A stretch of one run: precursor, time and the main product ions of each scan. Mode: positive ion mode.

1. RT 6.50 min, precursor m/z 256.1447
81.0711 / 11,
133.0298 / 9,
159.1143 / 9,
203.1024 / 11,
215.1210 / 19,
224.1233 / 73,
233.1305 / 100,
239.1441 / 10,
242.1176 / 10,
245.1398 / 40

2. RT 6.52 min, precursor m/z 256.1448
105.0717 / 26,
167.9401 / 21,
197.1115 / 26,
203.1015 / 26,
206.1122 / 38,
215.1199 / 28,
224.1221 / 100,
233.1279 / 70,
236.1331 / 37,
245.1393 / 96

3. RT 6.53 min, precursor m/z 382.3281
105.0691 / 15,
160.1152 / 12,
241.1846 / 13,
304.1964 / 12,
338.3029 / 13,
344.1581 / 12,
347.2575 / 17,
365.2697 / 12,
374.1490 / 14,
382.3309 / 100

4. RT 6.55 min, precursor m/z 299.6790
109.0985 / 28,
161.1284 / 18,
224.1169 / 21,
233.1251 / 18,
238.1371 / 23,
247.1466 / 58,
256.1492 / 100,
268.1584 / 40,
281.1982 / 21,
284.2953 / 24

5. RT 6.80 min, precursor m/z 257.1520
107.0838 / 15,
170.0766 / 13,
171.0861 / 16,
189.0406 / 13,
198.1151 / 15,
225.1297 / 91,
233.1311 / 34,
234.1356 / 100,
246.1466 / 59,
255.1501 / 15

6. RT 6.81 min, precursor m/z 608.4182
357.2765 / 99,
358.2800 / 21,
395.2278 / 11,
413.2373 / 24,
431.2465 / 31,
447.2415 / 18,
449.2554 / 39,
450.2625 / 9,
467.2639 / 12,
608.4194 / 100

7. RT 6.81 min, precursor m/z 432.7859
357.2772 / 86,
358.2798 / 20,
395.2267 / 16,
403.2654 / 17,
412.2711 / 100,
412.7739 / 30,
413.2345 / 50,
421.2767 / 49,
421.7778 / 28,
431.2469 / 80

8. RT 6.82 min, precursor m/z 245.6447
82.0761 / 26,
105.0680 / 27,
149.1304 / 29,
196.0999 / 20,
225.1349 / 91,
234.1423 / 100,
235.1405 / 29,
236.8620 / 23,
237.1397 / 54,
243.1426 / 19

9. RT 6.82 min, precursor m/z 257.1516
81.0682 / 13,
109.1018 / 12,
177.0852 / 14,
216.1254 / 16,
225.1322 / 70,
233.1257 / 25,
234.1372 / 100,
237.1404 / 20,
243.1407 / 21,
246.1463 / 66

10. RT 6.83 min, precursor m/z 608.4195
215.1767 / 17,
275.1978 / 14,
357.2775 / 100,
358.2835 / 28,
413.2326 / 21,
447.2371 / 28,
449.2569 / 21,
514.3178 / 16,
605.3592 / 23,
608.4238 / 62

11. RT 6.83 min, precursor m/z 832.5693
299.2565 / 100,
300.2617 / 12,
357.2841 / 10,
437.1989 / 9,
437.2752 / 7,
438.1974 / 8,
440.2749 / 63,
441.2790 / 22,
445.2427 / 7,
830.4186 / 7

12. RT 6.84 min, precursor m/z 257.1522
137.0524 / 24,
177.0861 / 56,
207.1180 / 41,
216.1277 / 56,
217.0785 / 27,
225.1308 / 100,
233.1301 / 30,
234.1381 / 99,
243.1457 / 56,
246.1500 / 55

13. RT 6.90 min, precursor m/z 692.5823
145.0966 / 3,
211.2046 / 4,
252.2659 / 9,
264.2660 / 4,
282.2779 / 100,
283.2798 / 22,
284.2851 / 3,
300.2889 / 100,
301.2923 / 28,
302.2896 / 3

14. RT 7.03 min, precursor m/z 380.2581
119.0841 / 42,
123.1091 / 34,
223.1628 / 31,
225.1699 / 38,
311.1541 / 32,
343.2462 / 47,
346.2188 / 33,
351.6944 / 33,
363.2332 / 64,
380.2579 / 100

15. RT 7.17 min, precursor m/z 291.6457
86.0955 / 20,
104.1046 / 28,
125.0016 / 31,
162.9468 / 25,
163.0420 / 17,
180.9559 / 19,
181.0248 / 18,
184.0706 / 55,
198.9651 / 22,
240.0994 / 100

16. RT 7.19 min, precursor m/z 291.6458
95.0506 / 23,
105.1167 / 22,
130.9989 / 19,
161.1311 / 26,
181.0275 / 35,
184.0711 / 58,
198.9637 / 23,
240.0947 / 100,
240.1194 / 32,
241.1177 / 25

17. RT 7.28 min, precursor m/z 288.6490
104.1056 / 100,
131.0030 / 38,
181.0212 / 33,
184.0525 / 39,
184.0748 / 89,
203.0412 / 26,
240.0956 / 80,
255.9118 / 28,
259.1475 / 30,
274.0003 / 27

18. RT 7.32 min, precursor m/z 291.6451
93.0631 / 78,
101.9995 / 72,
104.1082 / 87,
146.0448 / 100,
184.0698 / 93,
210.9445 / 83,
229.0437 / 80,
236.1056 / 80,
259.1572 / 78,
290.1310 / 83

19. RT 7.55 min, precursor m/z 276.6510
81.0718 / 78,
112.9884 / 73,
123.1079 / 57,
136.9299 / 59,
184.0759 / 100,
191.0775 / 52,
198.9673 / 97,
216.9849 / 68,
218.9323 / 54,
268.1486 / 79

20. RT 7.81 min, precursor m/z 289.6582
83.0882 / 47,
86.0962 / 44,
104.1040 / 64,
172.9509 / 65,
213.9537 / 44,
240.0970 / 100,
252.9589 / 52,
254.9584 / 53,
256.0041 / 69,
257.0058 / 36

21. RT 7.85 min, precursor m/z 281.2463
111.1152 / 89,
125.1298 / 66,
135.1143 / 92,
154.9359 / 67,
169.1238 / 52,
171.1319 / 71,
245.2235 / 55,
263.1971 / 53,
263.2366 / 100,
264.2362 / 78

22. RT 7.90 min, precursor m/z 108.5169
77.9985 / 43,
87.0029 / 100,
96.0065 / 50,
97.9467 / 23

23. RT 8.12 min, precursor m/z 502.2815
327.2822 / 17,
397.2401 / 35,
415.2561 / 35,
433.2615 / 54,
451.2709 / 100,
452.2720 / 22,
479.2670 / 58,
480.2687 / 18,
499.3033 / 31,
499.3365 / 46

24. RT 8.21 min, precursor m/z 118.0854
100.9420 / 7,
118.0851 / 100

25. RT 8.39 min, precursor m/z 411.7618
85.0282 / 51,
118.9197 / 12,
136.9301 / 26,
147.9991 / 10,
154.9425 / 23,
178.9367 / 12,
210.9673 / 29,
253.2486 / 10,
359.2936 / 9,
411.7633 / 100

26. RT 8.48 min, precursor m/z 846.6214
104.1064 / 11,
146.9808 / 3,
341.3041 / 3,
342.3098 / 2,
487.2775 / 37,
488.2814 / 9,
546.3535 / 100,
547.3575 / 25,
548.2968 / 3,
548.3539 / 3

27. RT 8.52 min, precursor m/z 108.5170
86.5072 / 7,
87.0046 / 43,
96.0065 / 9,
98.5113 / 100,
100.5201 / 11

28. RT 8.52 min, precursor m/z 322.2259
106.0643 / 54,
131.0011 / 14,
211.2092 / 8,
223.0500 / 11,
285.1792 / 7,
285.2382 / 10,
288.1936 / 14,
303.1813 / 10,
320.2296 / 6,
322.2230 / 100

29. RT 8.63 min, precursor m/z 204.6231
81.0694 / 12,
97.0987 / 13,
121.1002 / 13,
130.9981 / 35,
134.9693 / 7,
149.0101 / 32,
165.1081 / 8,
167.0216 / 27,
193.1153 / 100,
198.9505 / 8

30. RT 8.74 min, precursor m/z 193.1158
93.0701 / 29,
110.9634 / 26,
135.0443 / 100,
135.1155 / 31,
160.9773 / 30,
166.9838 / 29,
167.0202 / 55,
181.0541 / 23,
181.9799 / 46,
190.8098 / 52

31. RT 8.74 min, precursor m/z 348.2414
112.0294 / 14,
131.0007 / 8,
223.0523 / 12,
230.1296 / 12,
293.1801 / 9,
311.1852 / 22,
311.2555 / 10,
312.2582 / 7,
329.1982 / 12,
348.2422 / 100

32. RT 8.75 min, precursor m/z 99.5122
87.0036 / 89,
88.0228 / 19,
89.0008 / 28,
95.0238 / 20,
96.0077 / 66,
97.0102 / 100,
98.0047 / 23

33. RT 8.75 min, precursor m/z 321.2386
77.0397 / 2,
131.0025 / 3,
147.1127 / 2,
161.1436 / 4,
194.0389 / 3,
228.9740 / 3,
278.2140 / 4,
307.6864 / 2,
319.2205 / 11,
321.2392 / 100

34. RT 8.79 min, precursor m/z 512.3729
193.1165 / 6,
223.0489 / 4,
230.1348 / 15,
293.1761 / 9,
311.1874 / 27,
329.1992 / 14,
348.2413 / 100,
348.7429 / 44,
349.2487 / 7,
512.3738 / 19

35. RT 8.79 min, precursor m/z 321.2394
151.1135 / 10,
157.1038 / 9,
207.1750 / 13,
211.0463 / 12,
247.0454 / 9,
262.2605 / 8,
289.0605 / 9,
319.1676 / 8,
319.2208 / 25,
321.2356 / 100

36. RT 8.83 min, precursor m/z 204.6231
83.0864 / 4,
95.0838 / 10,
97.1012 / 4,
121.0983 / 5,
130.9988 / 22,
149.0099 / 35,
167.0213 / 19,
184.1117 / 11,
193.1158 / 100,
202.1188 / 8

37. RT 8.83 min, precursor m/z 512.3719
223.0471 / 6,
230.1338 / 10,
293.1767 / 10,
311.1866 / 23,
312.1907 / 5,
329.2003 / 8,
348.2405 / 100,
348.7427 / 39,
349.2415 / 7,
512.3698 / 17

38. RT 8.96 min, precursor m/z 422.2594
91.0544 / 76,
95.0844 / 66,
121.1021 / 61,
123.1192 / 57,
131.0034 / 71,
183.0373 / 61,
241.1529 / 68,
337.2036 / 100,
367.1895 / 58,
374.2561 / 68

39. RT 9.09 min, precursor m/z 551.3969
131.0014 / 12,
206.1230 / 6,
243.1409 / 9,
319.1972 / 7,
337.2043 / 12,
374.2579 / 100,
374.7598 / 44,
375.2596 / 13,
549.3702 / 9,
551.3964 / 11

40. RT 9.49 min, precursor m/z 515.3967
112.0273 / 12,
142.0260 / 100,
223.0465 / 11,
231.1420 / 19,
313.2041 / 6,
350.2567 / 78,
350.7601 / 29,
351.2596 / 10,
512.3878 / 14,
513.3564 / 23

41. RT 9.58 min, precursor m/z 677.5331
231.1422 / 13,
331.2148 / 9,
347.2563 / 20,
350.2578 / 73,
350.7590 / 36,
351.2626 / 9,
353.2650 / 100,
515.3990 / 69,
515.8998 / 34,
516.3987 / 12

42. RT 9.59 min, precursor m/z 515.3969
142.0251 / 21,
223.0473 / 7,
231.1415 / 15,
313.2044 / 9,
331.2140 / 15,
350.2575 / 100,
350.7595 / 34,
387.2415 / 8,
513.3560 / 9,
515.3958 / 26

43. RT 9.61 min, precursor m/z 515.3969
142.0251 / 19,
231.1418 / 14,
313.2050 / 8,
331.2159 / 12,
350.2569 / 100,
350.7582 / 41,
351.2587 / 9,
387.2397 / 9,
513.3510 / 10,
515.3931 / 28

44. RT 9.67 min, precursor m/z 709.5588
184.0754 / 10,
185.0752 / 7,
265.2598 / 5,
353.2654 / 84,
354.2697 / 32,
355.2641 / 4,
363.2617 / 6,
379.2801 / 100,
380.2863 / 30,
706.4310 / 5

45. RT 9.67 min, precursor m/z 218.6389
109.0998 / 8,
119.0016 / 6,
121.0998 / 10,
131.0006 / 32,
135.1180 / 10,
149.0083 / 20,
167.0197 / 18,
198.1263 / 8,
207.1308 / 100,
217.0952 / 8

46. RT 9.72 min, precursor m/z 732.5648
112.0272 / 5,
244.1501 / 5,
339.2209 / 4,
376.2735 / 31,
376.7739 / 13,
379.2799 / 100,
380.2838 / 20,
554.4196 / 16,
554.9219 / 10,
555.4271 / 6

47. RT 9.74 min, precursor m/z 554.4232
112.0274 / 19,
149.0128 / 5,
223.0462 / 9,
244.1500 / 24,
321.2084 / 5,
339.2188 / 17,
376.2719 / 100,
376.7730 / 52,
377.2755 / 14,
554.4205 / 19

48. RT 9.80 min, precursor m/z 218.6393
123.1191 / 10,
130.9996 / 26,
149.0123 / 33,
167.0222 / 18,
168.1489 / 12,
198.1250 / 18,
207.0936 / 8,
207.1316 / 100,
216.1368 / 10,
217.1100 / 18

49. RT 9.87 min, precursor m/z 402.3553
95.0841 / 33,
109.0636 / 79,
121.1025 / 59,
123.0783 / 82,
232.0245 / 48,
245.2065 / 36,
265.2525 / 34,
365.3156 / 57,
383.3256 / 32,
402.3532 / 100

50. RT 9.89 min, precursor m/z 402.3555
97.0671 / 94,
109.0621 / 58,
184.9812 / 60,
247.2388 / 47,
265.2436 / 82,
299.2395 / 56,
365.3193 / 49,
365.3488 / 45,
385.2533 / 100,
400.3308 / 48

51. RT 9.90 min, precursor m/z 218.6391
100.9923 / 5,
131.0004 / 18,
135.1152 / 9,
136.1203 / 6,
149.0104 / 26,
154.0306 / 5,
167.0211 / 6,
198.1240 / 26,
207.1300 / 100,
216.1367 / 12

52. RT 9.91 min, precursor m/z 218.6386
81.0684 / 6,
93.0611 / 3,
130.9995 / 10,
149.0094 / 18,
167.0228 / 12,
198.1293 / 7,
207.1303 / 100,
208.1390 / 7,
216.1367 / 5,
217.0993 / 15

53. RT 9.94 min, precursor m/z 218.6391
81.0672 / 11,
83.0881 / 11,
100.9906 / 10,
131.0004 / 28,
135.9766 / 18,
149.0092 / 76,
151.0742 / 11,
161.0616 / 11,
207.1311 / 100,
217.1004 / 54

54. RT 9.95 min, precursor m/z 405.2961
84.0810 / 2,
140.8438 / 2,
171.0471 / 2,
171.1370 / 65,
172.1408 / 11,
173.1409 / 3,
243.1460 / 2,
385.2716 / 3,
387.2599 / 2,
405.2963 / 100

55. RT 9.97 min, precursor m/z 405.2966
99.0543 / 2,
160.0186 / 2,
171.1369 / 43,
172.1416 / 8,
243.1503 / 2,
296.0752 / 2,
365.2407 / 2,
366.7473 / 2,
403.3176 / 3,
405.2965 / 100

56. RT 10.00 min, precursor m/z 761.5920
184.0732 / 64,
185.0789 / 8,
215.1382 / 9,
379.2837 / 87,
380.2829 / 16,
405.2968 / 100,
406.3005 / 34,
758.4987 / 14,
758.5582 / 12,
759.5303 / 20

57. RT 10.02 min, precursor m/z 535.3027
142.0237 / 10,
161.1298 / 4,
175.1457 / 2,
363.1910 / 2,
397.3783 / 5,
475.2855 / 3,
497.2751 / 3,
532.3646 / 9,
533.3787 / 18,
535.3026 / 100

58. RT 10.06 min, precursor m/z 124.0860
115.9649 / 6,
124.0857 / 100

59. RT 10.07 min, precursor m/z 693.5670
184.0725 / 12,
313.2751 / 4,
337.1714 / 5,
353.2661 / 7,
685.4153 / 5,
690.4930 / 7,
690.5563 / 10,
691.4017 / 4,
691.5004 / 14,
693.5643 / 100

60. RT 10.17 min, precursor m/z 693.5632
184.0754 / 4,
339.2885 / 51,
340.2906 / 9,
377.2607 / 4,
379.2834 / 28,
380.2851 / 15,
690.4872 / 7,
691.4525 / 6,
691.5071 / 8,
693.5670 / 100

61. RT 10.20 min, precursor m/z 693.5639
184.0713 / 8,
185.0698 / 4,
339.2833 / 4,
379.2781 / 3,
690.4606 / 9,
690.5101 / 4,
690.5641 / 4,
691.4188 / 5,
691.4955 / 17,
693.5648 / 100

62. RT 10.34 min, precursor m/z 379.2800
121.0885 / 1,
187.1516 / 1,
235.1276 / 1,
249.1111 / 1,
249.1496 / 2,
313.2103 / 2,
359.2880 / 1,
377.2195 / 2,
377.2653 / 35,
379.2797 / 100

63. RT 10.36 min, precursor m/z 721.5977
184.0719 / 12,
351.2852 / 100,
352.2879 / 19,
365.3025 / 10,
393.2974 / 49,
394.2943 / 9,
585.5211 / 6,
718.5415 / 6,
719.4734 / 8,
719.5191 / 5

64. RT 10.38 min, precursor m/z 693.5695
351.2862 / 53,
352.2906 / 17,
353.2636 / 5,
365.3011 / 40,
366.3043 / 11,
690.4932 / 12,
690.5679 / 4,
691.4570 / 5,
691.5148 / 8,
693.5644 / 100

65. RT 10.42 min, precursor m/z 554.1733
223.0628 / 74,
224.0643 / 23,
225.0408 / 59,
285.0075 / 21,
299.0615 / 42,
355.0705 / 44,
357.0644 / 20,
371.0994 / 100,
372.1014 / 22,
373.0959 / 22

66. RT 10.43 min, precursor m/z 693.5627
184.0718 / 5,
351.2836 / 4,
353.2559 / 3,
455.3737 / 3,
690.4774 / 3,
690.5011 / 4,
690.5645 / 5,
691.4224 / 3,
691.5151 / 9,
693.5626 / 100

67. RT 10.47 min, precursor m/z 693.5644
184.0719 / 5,
203.0176 / 2,
279.2259 / 2,
319.2199 / 2,
339.1841 / 2,
353.2628 / 3,
690.5040 / 3,
691.4559 / 3,
691.5130 / 12,
693.5639 / 100

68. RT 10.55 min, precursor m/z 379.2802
185.0097 / 3,
189.0052 / 8,
193.0244 / 4,
199.0272 / 3,
337.1638 / 4,
339.1840 / 11,
357.1895 / 27,
359.1974 / 4,
377.2631 / 32,
379.2795 / 100

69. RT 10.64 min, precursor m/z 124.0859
84.0839 / 5,
124.0852 / 100

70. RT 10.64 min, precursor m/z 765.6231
184.0719 / 21,
379.2835 / 3,
381.2959 / 100,
382.3012 / 28,
407.3123 / 100,
408.3148 / 29,
409.3230 / 6,
478.3312 / 3,
762.5211 / 3,
762.5574 / 4

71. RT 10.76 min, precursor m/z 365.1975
133.1028 / 17,
135.1187 / 23,
145.0985 / 22,
147.1186 / 19,
159.1135 / 18,
181.0531 / 17,
185.0135 / 16,
199.1447 / 21,
227.1773 / 19,
365.1971 / 100

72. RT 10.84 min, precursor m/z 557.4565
95.0833 / 13,
123.1166 / 11,
326.2390 / 11,
378.3409 / 10,
411.3444 / 10,
521.4379 / 11,
540.4800 / 12,
554.4002 / 15,
555.3643 / 15,
557.4594 / 100

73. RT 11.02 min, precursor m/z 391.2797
131.0836 / 9,
176.0214 / 10,
261.1530 / 10,
264.2490 / 10,
355.2755 / 11,
373.2349 / 9,
380.7738 / 11,
389.1901 / 11,
389.3947 / 10,
391.2818 / 100

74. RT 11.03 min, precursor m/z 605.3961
253.2180 / 11,
334.2351 / 17,
586.4521 / 13,
587.3907 / 7,
587.4442 / 11,
603.3519 / 8,
603.3935 / 10,
603.4423 / 16,
603.4994 / 10,
605.3951 / 100

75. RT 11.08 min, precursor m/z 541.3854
163.0710 / 3,
248.1328 / 3,
262.1492 / 3,
282.2779 / 5,
300.2885 / 7,
521.4239 / 4,
523.3705 / 4,
525.3895 / 3,
539.3670 / 8,
541.3845 / 100

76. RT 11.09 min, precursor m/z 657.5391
123.1104 / 6,
147.1135 / 6,
253.1741 / 6,
303.2337 / 8,
642.4654 / 5,
654.1337 / 6,
655.3878 / 5,
655.4568 / 16,
655.5206 / 67,
657.5424 / 100

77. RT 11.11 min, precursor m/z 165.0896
120.0801 / 3,
121.0650 / 3,
122.0700 / 3,
124.0856 / 18,
125.0914 / 4,
137.0920 / 14,
148.0716 / 3,
148.0836 / 3,
165.0884 / 100

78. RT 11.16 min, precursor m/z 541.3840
270.2808 / 3,
282.2759 / 6,
300.2855 / 12,
301.2898 / 4,
505.4277 / 3,
538.2461 / 3,
538.4363 / 3,
539.3114 / 3,
539.3718 / 8,
541.3856 / 100

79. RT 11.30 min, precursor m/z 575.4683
119.0876 / 22,
279.2313 / 73,
389.3385 / 25,
443.3499 / 21,
461.3612 / 100,
557.4485 / 49,
559.4823 / 30,
572.4460 / 22,
573.4345 / 23,
575.4716 / 55

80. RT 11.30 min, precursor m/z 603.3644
87.0384 / 5,
95.0840 / 5,
253.2171 / 6,
334.2359 / 11,
585.4888 / 5,
600.4589 / 10,
601.3936 / 6,
601.4365 / 11,
601.4807 / 11,
603.3619 / 100

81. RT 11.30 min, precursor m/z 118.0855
76.9347 / 8,
118.0846 / 100

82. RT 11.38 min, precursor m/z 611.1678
223.0611 / 63,
225.0417 / 41,
285.0102 / 51,
355.0670 / 78,
356.0689 / 22,
371.0967 / 100,
372.0992 / 34,
445.1255 / 24,
609.4426 / 39,
609.4882 / 33

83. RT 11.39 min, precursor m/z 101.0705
92.0343 / 11,
101.0711 / 100

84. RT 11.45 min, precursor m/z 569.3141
204.0834 / 60,
264.2677 / 90,
279.0057 / 34,
282.2771 / 56,
548.5425 / 51,
549.5416 / 46,
566.5459 / 100,
567.3944 / 44,
567.5564 / 40,
569.3208 / 65

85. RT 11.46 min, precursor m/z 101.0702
98.0109 / 9,
101.0703 / 100

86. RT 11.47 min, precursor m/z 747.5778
184.0721 / 100,
337.2583 / 12,
339.2886 / 53,
429.3017 / 16,
465.3198 / 10,
693.5560 / 11,
694.5463 / 12,
711.5612 / 14,
744.5817 / 14,
745.5614 / 14

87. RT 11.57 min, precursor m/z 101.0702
76.9340 / 12,
98.0070 / 17,
101.0687 / 100

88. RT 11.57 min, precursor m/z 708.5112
184.0711 / 78,
439.1992 / 34,
495.2653 / 57,
551.3281 / 52,
607.3978 / 49,
608.3940 / 24,
663.4525 / 71,
664.4604 / 32,
706.5406 / 27,
708.5137 / 100

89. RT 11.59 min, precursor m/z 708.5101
184.0714 / 53,
383.1398 / 20,
439.2020 / 25,
495.2630 / 67,
551.3271 / 45,
607.3941 / 43,
608.3952 / 26,
663.4526 / 75,
664.4611 / 29,
708.5102 / 100

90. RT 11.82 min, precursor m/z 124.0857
123.0909 / 11,
123.8752 / 2,
123.9647 / 3,
124.0392 / 21,
124.0857 / 100

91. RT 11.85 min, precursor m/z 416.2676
145.0496 / 18,
220.0163 / 13,
395.7518 / 100,
396.2490 / 18,
396.7518 / 47,
402.2330 / 13,
404.7563 / 47,
405.2641 / 26,
405.7691 / 17,
414.3232 / 18

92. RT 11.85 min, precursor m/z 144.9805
85.0385 / 5,
116.9678 / 6,
118.9804 / 7,
121.9645 / 100,
123.9626 / 20,
131.9587 / 11,
133.9578 / 10,
144.9817 / 57

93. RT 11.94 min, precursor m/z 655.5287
147.1173 / 2,
247.1633 / 3,
351.2319 / 2,
560.4680 / 2,
617.5296 / 3,
619.5482 / 2,
635.5301 / 2,
653.5026 / 4,
653.5494 / 2,
655.5255 / 100

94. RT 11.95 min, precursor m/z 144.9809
76.9485 / 7,
85.0413 / 14,
100.1119 / 13,
102.0629 / 8,
121.9652 / 100,
123.9635 / 11,
131.9607 / 28,
133.8419 / 4,
144.9824 / 61

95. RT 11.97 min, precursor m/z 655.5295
167.8608 / 6,
245.2195 / 3,
309.2792 / 3,
378.2881 / 3,
543.4833 / 5,
617.5432 / 3,
637.5455 / 4,
653.4512 / 7,
653.5050 / 17,
655.5258 / 100

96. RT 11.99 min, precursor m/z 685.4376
81.0688 / 3,
124.9977 / 3,
184.0724 / 73,
203.1277 / 3,
681.5376 / 5,
682.5476 / 14,
682.5950 / 4,
683.4894 / 15,
683.5520 / 20,
685.4359 / 100

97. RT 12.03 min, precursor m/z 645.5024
134.0251 / 15,
174.0653 / 7,
205.1151 / 7,
307.2657 / 9,
340.1845 / 7,
642.4749 / 37,
642.5544 / 7,
643.4171 / 8,
643.4906 / 67,
645.5106 / 100

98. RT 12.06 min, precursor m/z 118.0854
94.9433 / 6,
118.0852 / 100

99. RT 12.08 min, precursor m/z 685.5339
131.0834 / 6,
184.0715 / 42,
195.1428 / 6,
307.2583 / 7,
667.4925 / 6,
682.5381 / 17,
683.4346 / 8,
683.5072 / 26,
683.5547 / 23,
685.5391 / 100

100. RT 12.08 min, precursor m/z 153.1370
85.0467 / 7,
153.1368 / 100

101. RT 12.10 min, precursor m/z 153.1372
151.9358 / 6,
152.0832 / 12,
153.0700 / 6,
153.0897 / 5,
153.1370 / 100

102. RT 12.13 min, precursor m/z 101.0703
98.0026 / 8,
101.0707 / 100

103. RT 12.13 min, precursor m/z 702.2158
184.0725 / 27,
223.0634 / 45,
285.0066 / 29,
297.0806 / 25,
299.0611 / 31,
355.0698 / 46,
371.0988 / 100,
372.1013 / 42,
445.1202 / 54,
699.5155 / 24

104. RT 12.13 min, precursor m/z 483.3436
158.0676 / 4,
191.1794 / 4,
193.0799 / 3,
195.2189 / 3,
217.0534 / 3,
270.0186 / 4,
370.2358 / 5,
468.3155 / 8,
469.3163 / 5,
483.3428 / 100

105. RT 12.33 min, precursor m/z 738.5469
184.0709 / 12,
264.2787 / 2,
311.2592 / 3,
484.3220 / 3,
597.4836 / 6,
598.4831 / 4,
603.5330 / 5,
735.5601 / 3,
736.5052 / 3,
738.5499 / 100

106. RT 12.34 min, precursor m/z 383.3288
123.0763 / 9,
149.0943 / 10,
173.0944 / 40,
192.0024 / 12,
231.1769 / 18,
245.2274 / 36,
278.9858 / 13,
381.1758 / 18,
381.3098 / 64,
383.3288 / 100

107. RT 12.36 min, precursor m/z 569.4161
110.0340 / 4,
180.1113 / 4,
191.0992 / 3,
208.1050 / 5,
234.1615 / 3,
262.1531 / 25,
263.1540 / 6,
290.1872 / 4,
567.4071 / 5,
569.4158 / 100

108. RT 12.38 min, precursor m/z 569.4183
83.0867 / 2,
180.1098 / 2,
191.1015 / 6,
262.1506 / 11,
263.1613 / 2,
264.2715 / 2,
290.1809 / 6,
566.5513 / 3,
567.4711 / 2,
569.4161 / 100

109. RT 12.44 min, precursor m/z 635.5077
131.0842 / 9,
135.1140 / 9,
177.1591 / 9,
279.2314 / 9,
525.4640 / 22,
543.4686 / 12,
617.5302 / 10,
632.5297 / 10,
633.5123 / 13,
635.4988 / 100

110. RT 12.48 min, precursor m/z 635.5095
145.0997 / 14,
330.2519 / 15,
507.4643 / 11,
525.4645 / 29,
573.5460 / 13,
617.5581 / 21,
632.4196 / 13,
632.5191 / 19,
633.5419 / 16,
635.5050 / 100

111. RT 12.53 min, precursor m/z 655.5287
121.1002 / 3,
155.1081 / 2,
289.1745 / 3,
337.1652 / 2,
346.2454 / 2,
617.5588 / 3,
652.4896 / 4,
652.5493 / 2,
653.4866 / 8,
655.5263 / 100

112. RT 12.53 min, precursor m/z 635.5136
133.0992 / 11,
279.2256 / 18,
515.4695 / 13,
525.4619 / 25,
543.4759 / 23,
617.5222 / 16,
632.4937 / 27,
633.4894 / 21,
633.5368 / 29,
635.5048 / 100

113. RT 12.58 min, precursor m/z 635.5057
151.1453 / 14,
328.2342 / 14,
525.4653 / 23,
543.4753 / 23,
599.5113 / 17,
617.5391 / 15,
618.5295 / 20,
632.5126 / 14,
633.5142 / 17,
635.5012 / 100

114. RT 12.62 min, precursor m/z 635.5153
135.1147 / 54,
201.1477 / 53,
330.2473 / 41,
508.4576 / 42,
525.4680 / 89,
543.4794 / 100,
544.4818 / 50,
617.5535 / 89,
632.5198 / 68,
633.5366 / 87

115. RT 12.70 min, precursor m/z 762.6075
184.0718 / 100,
185.0717 / 17,
282.2773 / 16,
300.2876 / 16,
582.5460 / 16,
600.5587 / 48,
601.5739 / 12,
758.5701 / 11,
759.5692 / 38,
760.5663 / 16

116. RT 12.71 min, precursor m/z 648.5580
195.9172 / 12,
236.9479 / 12,
254.9494 / 16,
255.0657 / 12,
389.3462 / 19,
585.4935 / 13,
630.5109 / 18,
645.5069 / 100,
646.5101 / 65,
648.5511 / 56

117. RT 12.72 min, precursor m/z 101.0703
98.0085 / 5,
101.0702 / 100

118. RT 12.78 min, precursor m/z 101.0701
98.0076 / 5,
101.0692 / 100

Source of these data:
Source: Mus musculus
Mass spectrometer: maXis
Preparation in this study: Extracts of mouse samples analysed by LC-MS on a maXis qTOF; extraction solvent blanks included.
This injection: genotype: wild type; model: MUP-uPA
Title: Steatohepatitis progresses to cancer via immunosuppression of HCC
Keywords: HCC, NAFLD, NASH
